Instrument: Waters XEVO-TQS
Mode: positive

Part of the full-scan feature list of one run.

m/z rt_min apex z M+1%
358.441 6.96 7.1e6 - -
326.305 6.96 7.0e6 - -
490.309 7.01 1.6e7 - -
709.990 7.01 1.6e7 - -
490.437 7.01 1.4e7 - -
758.379 7.01 1.3e7 - -
709.733 7.01 1.2e7 - -
684.771 7.01 1.1e7 - -
759.787 7.01 1.0e7 - -
139.177 7.01 9.1e6 - -
358.185 7.01 7.9e6 - -
487.941 7.01 7.6e6 - -
710.054 7.07 1.5e7 - -
709.798 7.07 1.3e7 - -
274.964 7.28 1.5e7 - -
275.028 7.28 1.5e7 - -
275.092 7.28 1.3e7 - -
274.772 7.28 1.2e7 - -
274.836 7.28 1.2e7 - -
198.013 7.28 1.1e7 - -
275.156 7.28 1.1e7 - -
578.900 7.38 6.7e6 - -
666.784 7.38 6.3e6 - -
445.821 7.44 1.0e7 - -
797.743 7.44 8.5e6 - -
138.921 7.49 1.0e7 - -
357.929 7.49 6.6e6 - -
757.547 7.49 6.2e6 - -
490.565 7.54 1.0e7 - -
139.241 7.54 9.6e6 - -
758.251 7.54 8.1e6 - -
759.339 7.54 7.3e6 - -
622.810 7.54 7.0e6 - -
534.925 7.54 6.4e6 - -
758.187 7.54 6.0e6 - -
608.216 7.54 5.6e6 - -
535.117 7.54 5.5e6 - -
758.123 7.59 7.5e6 - -
758.571 7.59 6.7e6 - -
607.896 7.59 6.1e6 - -
711.014 7.59 6.0e6 - -
490.501 7.65 1.2e7 - -
710.630 7.65 9.1e6 - -
755.051 7.65 7.0e6 - -
665.632 7.65 6.5e6 - -
446.077 7.70 1.3e7 - -
117.665 7.70 1.2e7 - -
754.795 7.70 6.4e6 - -
608.088 7.70 5.9e6 - -
666.912 7.70 5.9e6 - -
798.767 7.70 5.6e6 - -
490.245 7.75 1.7e7 - -
489.925 7.75 1.6e7 - -
118.369 7.75 1.6e7 - -
489.989 7.75 1.5e7 - -
489.861 7.75 1.5e7 - -
621.722 7.75 1.3e7 - -
797.807 7.75 9.2e6 - -
358.313 7.75 8.2e6 - -
358.249 7.75 7.5e6 - -
357.993 7.75 7.2e6 - -
608.280 7.75 6.5e6 - -
757.675 7.75 6.5e6 - -
358.377 7.75 5.9e6 - -
578.964 7.75 5.9e6 - -
622.746 7.80 9.9e6 - -
750.954 7.80 8.6e6 - -
750.826 7.80 8.2e6 - -
754.666 7.80 7.7e6 - -
584.405 7.80 7.6e6 - -
751.082 7.80 7.4e6 - -
562.513 7.80 7.3e6 - -
562.193 7.80 7.2e6 - -
758.507 7.80 6.9e6 - -
750.570 7.80 6.8e6 - -
606.296 7.80 6.4e6 - -
667.104 7.80 6.4e6 - -
758.763 7.80 6.3e6 - -
754.730 7.80 6.3e6 - -
540.302 7.80 6.2e6 - -
711.398 7.80 5.9e6 - -
623.131 7.80 5.7e6 - -
578.836 7.80 5.7e6 - -
534.797 7.80 5.6e6 - -
564.178 7.80 5.3e6 - -
446.333 7.86 1.4e7 - -
362.730 7.86 1.4e7 - -
446.269 7.86 1.3e7 - -
446.397 7.86 1.2e7 - -
753.962 7.86 1.1e7 - -
446.461 7.86 1.1e7 - -
753.898 7.86 1.0e7 - -
445.757 7.86 9.8e6 - -
797.871 7.86 8.6e6 - -
445.693 7.86 8.3e6 - -
579.284 7.86 7.3e6 - -
623.259 7.86 7.0e6 - -
710.886 7.86 6.0e6 - -
650.270 7.86 5.5e6 - -
533.773 7.91 1.6e7 - -
666.208 7.91 1.6e7 - -
754.410 7.91 1.2e7 - -
518.346 7.91 7.8e6 - -
584.469 7.91 7.1e6 - -
562.257 7.91 7.1e6 - -
711.078 7.91 6.6e6 - -
579.156 7.91 6.0e6 - -
533.901 7.96 1.7e7 - -
622.426 7.96 1.6e7 - -
709.862 7.96 1.3e7 - -
798.319 7.96 1.2e7 - -
489.669 7.96 1.0e7 - -
754.602 7.96 8.6e6 - -
621.594 7.96 7.1e6 - -
666.976 7.96 5.5e6 - -
534.349 8.02 1.7e7 - -
621.850 8.02 1.6e7 - -
666.272 8.02 1.6e7 - -
622.490 8.02 1.6e7 - -
710.118 8.02 1.5e7 - -
710.310 8.02 1.3e7 - -
710.246 8.02 1.3e7 - -
709.925 8.02 1.3e7 - -
710.374 8.02 1.3e7 - -
754.026 8.02 1.2e7 - -
622.618 8.02 1.1e7 - -
797.935 8.02 1.0e7 - -
797.999 8.02 9.8e6 - -
490.629 8.02 7.4e6 - -
584.213 8.02 6.9e6 - -
540.174 8.02 5.8e6 - -
445.885 8.09 1.2e7 - -
666.528 8.09 1.1e7 - -
240.842 8.14 1.6e7 - -
240.586 8.14 1.4e7 - -
120.802 8.14 1.3e7 - -
120.994 8.14 1.3e7 - -
120.866 8.14 1.2e7 - -
121.122 8.14 1.2e7 - -
121.058 8.14 1.2e7 - -
121.186 8.14 1.2e7 - -
121.250 8.14 1.1e7 - -
120.930 8.14 1.1e7 - -
120.738 8.14 1.1e7 - -
562.386 8.24 7.5e6 - -
577.876 8.30 1.7e7 - -
534.413 8.30 1.6e7 - -
578.516 8.30 1.4e7 - -
534.541 8.30 1.3e7 - -
577.684 8.30 1.1e7 - -
621.658 8.30 1.1e7 - -
577.620 8.30 7.7e6 - -
578.388 8.35 1.8e7 - -
622.298 8.35 1.8e7 - -
446.141 8.35 1.4e7 - -
150.445 8.35 1.4e7 - -
622.875 8.35 6.9e6 - -
563.986 8.35 6.6e6 - -
446.589 8.35 6.0e6 - -
711.206 8.35 5.9e6 - -
623.451 8.35 5.8e6 - -
665.952 8.40 1.6e7 - -
666.336 8.40 1.5e7 - -
577.748 8.40 1.4e7 - -
149.612 8.40 1.3e7 - -
534.861 8.40 6.8e6 - -
535.117 8.40 6.6e6 - -
651.998 8.40 6.2e6 - -
564.242 8.40 5.7e6 - -
489.797 8.46 1.4e7 - -
489.733 8.46 1.3e7 - -
710.438 8.46 1.2e7 - -
534.605 8.46 1.1e7 - -
709.669 8.46 8.9e6 - -
562.129 8.46 7.6e6 - -
606.360 8.46 7.6e6 - -
490.629 8.46 7.3e6 - -
139.049 8.46 6.6e6 - -
534.989 8.46 6.3e6 - -
667.104 8.46 6.0e6 - -
711.014 8.46 5.9e6 - -
357.929 8.46 5.8e6 - -
651.806 8.46 5.4e6 - -
490.117 8.51 1.8e7 - -
710.182 8.51 1.5e7 - -
445.949 8.51 1.2e7 - -
753.834 8.51 1.1e7 - -
754.090 8.51 1.1e7 - -
797.679 8.51 7.1e6 - -
710.950 8.51 6.8e6 - -
754.730 8.51 5.8e6 - -
578.324 8.56 1.8e7 - -
754.282 8.56 1.4e7 - -
754.218 8.56 1.3e7 - -
754.474 8.56 1.1e7 - -
622.682 8.56 1.0e7 - -
754.666 8.56 9.2e6 - -
496.262 8.56 7.7e6 - -
540.302 8.56 7.3e6 - -
584.277 8.56 7.3e6 - -
584.405 8.56 7.2e6 - -
608.280 8.56 7.1e6 - -
666.720 8.56 7.1e6 - -
584.469 8.56 6.9e6 - -
534.733 8.56 6.7e6 - -
754.795 8.56 6.6e6 - -
534.925 8.56 6.1e6 - -
358.057 8.56 5.9e6 - -
710.886 8.56 5.5e6 - -
577.812 8.61 1.7e7 - -
665.824 8.61 1.4e7 - -
665.760 8.61 1.4e7 - -
533.709 8.61 1.3e7 - -
798.383 8.61 1.2e7 - -
533.645 8.61 1.2e7 - -
710.502 8.61 1.1e7 - -
666.592 8.61 1.0e7 - -
665.696 8.61 1.0e7 - -
578.708 8.61 9.9e6 - -
578.644 8.61 8.9e6 - -
446.525 8.61 8.6e6 - -
753.706 8.61 8.1e6 - -
579.028 8.61 6.7e6 - -
754.922 8.61 6.5e6 - -
564.050 8.61 6.1e6 - -
564.178 8.61 5.8e6 - -
564.370 8.61 5.6e6 - -
496.390 8.61 5.6e6 - -
622.362 8.67 1.8e7 - -
490.181 8.67 1.7e7 - -
490.373 8.67 1.7e7 - -
666.144 8.67 1.6e7 - -
446.013 8.67 1.4e7 - -
666.464 8.67 1.3e7 - -
798.255 8.67 1.1e7 - -
798.191 8.67 9.9e6 - -
622.810 8.67 7.1e6 - -
562.193 8.67 6.7e6 - -
667.232 8.67 6.2e6 - -
583.957 8.67 6.2e6 - -
138.921 8.67 6.0e6 - -
623.131 8.67 6.0e6 - -
445.629 8.67 5.7e6 - -
490.757 8.67 5.6e6 - -
579.284 8.67 5.5e6 - -
490.693 8.67 5.5e6 - -
535.245 8.67 5.3e6 - -
666.080 8.72 1.6e7 - -
666.400 8.72 1.3e7 - -
622.554 8.72 1.2e7 - -
798.063 8.72 1.1e7 - -
665.632 8.72 8.7e6 - -
534.669 8.72 8.2e6 - -
584.149 8.72 7.5e6 - -
606.424 8.72 7.3e6 - -
666.784 8.72 6.9e6 - -
562.449 8.72 6.7e6 - -
579.220 8.72 6.5e6 - -
540.558 8.72 6.2e6 - -
628.379 8.72 6.1e6 - -
579.092 8.72 6.0e6 - -
562.642 8.72 6.0e6 - -
667.296 8.72 5.8e6 - -
608.152 8.72 5.7e6 - -
667.168 8.72 5.7e6 - -
139.113 8.72 5.4e6 - -
666.016 8.77 1.7e7 - -
534.477 8.77 1.6e7 - -
621.786 8.77 1.5e7 - -
753.770 8.77 9.7e6 - -
401.779 8.77 9.4e6 - -
666.656 8.77 9.3e6 - -
584.213 8.77 8.1e6 - -
584.341 8.77 7.4e6 - -
608.088 8.77 7.1e6 - -
623.067 8.77 6.7e6 - -
518.218 8.77 6.5e6 - -
446.205 8.82 1.5e7 - -
754.154 8.82 1.1e7 - -
623.002 8.82 7.3e6 - -
606.168 8.82 6.7e6 - -
578.772 8.82 6.6e6 - -
117.601 8.82 6.4e6 - -
518.154 8.82 6.3e6 - -
579.156 8.82 6.2e6 - -
608.024 8.82 6.0e6 - -
518.538 8.82 5.7e6 - -
496.134 8.82 5.2e6 - -
623.323 8.82 5.1e6 - -
621.914 8.88 1.7e7 - -
578.452 8.88 1.7e7 - -
578.580 8.88 1.1e7 - -
754.538 8.88 9.8e6 - -
710.758 8.88 6.9e6 - -
564.306 8.88 6.8e6 - -
563.922 8.88 6.6e6 - -
755.114 8.88 6.4e6 - -
628.507 8.88 6.3e6 - -
138.985 8.88 6.3e6 - -
711.334 8.88 6.0e6 - -
711.142 8.88 6.0e6 - -
652.062 8.88 5.9e6 - -
665.888 8.93 1.5e7 - -
628.251 8.93 7.7e6 - -
606.488 8.93 6.8e6 - -
540.430 8.93 6.7e6 - -
401.715 8.93 6.4e6 - -
120.802 8.93 6.3e6 - -
117.729 8.98 1.5e7 - -
540.366 8.98 8.2e6 - -
118.433 8.98 7.2e6 - -
710.822 8.98 6.3e6 - -
358.313 8.98 6.1e6 - -
303.644 9.04 1.0e7 - -
540.174 9.04 7.6e6 - -
750.762 9.09 6.1e6 - -
754.346 9.14 1.2e7 - -
751.018 9.14 7.6e6 - -
686.691 9.25 1.0e7 - -
686.307 9.30 1.6e7 - -
686.371 9.30 1.6e7 - -
686.435 9.30 1.5e7 - -
683.362 9.30 1.4e7 - -
686.499 9.30 1.3e7 - -
687.011 9.30 1.2e7 - -
686.883 9.30 1.1e7 - -
686.563 9.30 1.0e7 - -
686.627 9.30 9.5e6 - -
757.291 9.35 1.5e7 - -
798.639 9.35 1.1e7 - -
761.707 9.35 1.1e7 - -
798.575 9.35 1.0e7 - -
487.941 9.35 8.2e6 - -
761.259 9.40 1.7e7 - -
761.195 9.40 1.6e7 - -
761.387 9.40 1.5e7 - -
761.323 9.40 1.4e7 - -
798.703 9.40 1.3e7 - -
761.451 9.40 1.2e7 - -
798.895 9.40 1.2e7 - -
799.023 9.40 1.2e7 - -
761.515 9.40 1.1e7 - -
798.831 9.40 1.1e7 - -
516.746 9.40 1.1e7 - -
798.959 9.40 1.1e7 - -
798.511 9.40 1.1e7 - -
798.447 9.40 1.0e7 - -
542.670 9.46 1.2e7 - -
834.418 9.51 1.7e7 - -
834.354 9.51 1.6e7 - -
834.610 9.51 1.5e7 - -
831.346 9.51 1.4e7 - -
834.930 9.51 1.4e7 - -
834.674 9.51 1.4e7 - -
834.802 9.51 1.4e7 - -
834.994 9.51 1.3e7 - -
542.478 9.51 1.1e7 - -
542.414 9.56 1.4e7 - -
542.158 9.56 1.3e7 - -
542.350 9.56 1.2e7 - -
542.542 9.56 1.1e7 - -
542.094 9.56 1.1e7 - -
542.606 9.56 1.1e7 - -
542.286 9.56 1.1e7 - -
571.219 9.62 1.3e7 - -
571.475 9.62 1.3e7 - -
542.222 9.62 1.1e7 - -
571.411 9.67 1.7e7 - -
570.899 9.67 1.6e7 - -
571.283 9.67 1.6e7 - -
571.347 9.67 1.5e7 - -
571.091 9.67 1.3e7 - -
571.027 9.67 1.3e7 - -
571.539 9.67 1.3e7 - -
571.603 9.67 1.1e7 - -
571.731 9.67 1.1e7 - -
569.875 9.72 1.7e7 - -
571.155 9.72 1.3e7 - -
570.963 9.72 1.2e7 - -
571.667 9.72 1.1e7 - -
402.483 9.77 9.0e6 - -
842.227 9.83 1.2e7 - -
842.483 9.83 1.1e7 - -
842.035 9.83 1.1e7 - -
842.419 9.83 1.0e7 - -
842.163 9.83 1.0e7 - -
842.291 9.88 1.1e7 - -
754.346 9.88 9.9e6 - -
754.218 9.88 9.7e6 - -
842.547 9.88 9.7e6 - -
754.282 9.88 9.7e6 - -
842.355 9.88 9.5e6 - -
754.154 9.88 9.4e6 - -
768.492 9.93 1.1e7 - -
768.364 9.98 1.1e7 - -
768.428 9.98 9.8e6 - -
768.556 9.98 8.9e6 - -
782.381 10.04 1.4e7 - -
782.061 10.04 1.3e7 - -
768.300 10.04 1.1e7 - -
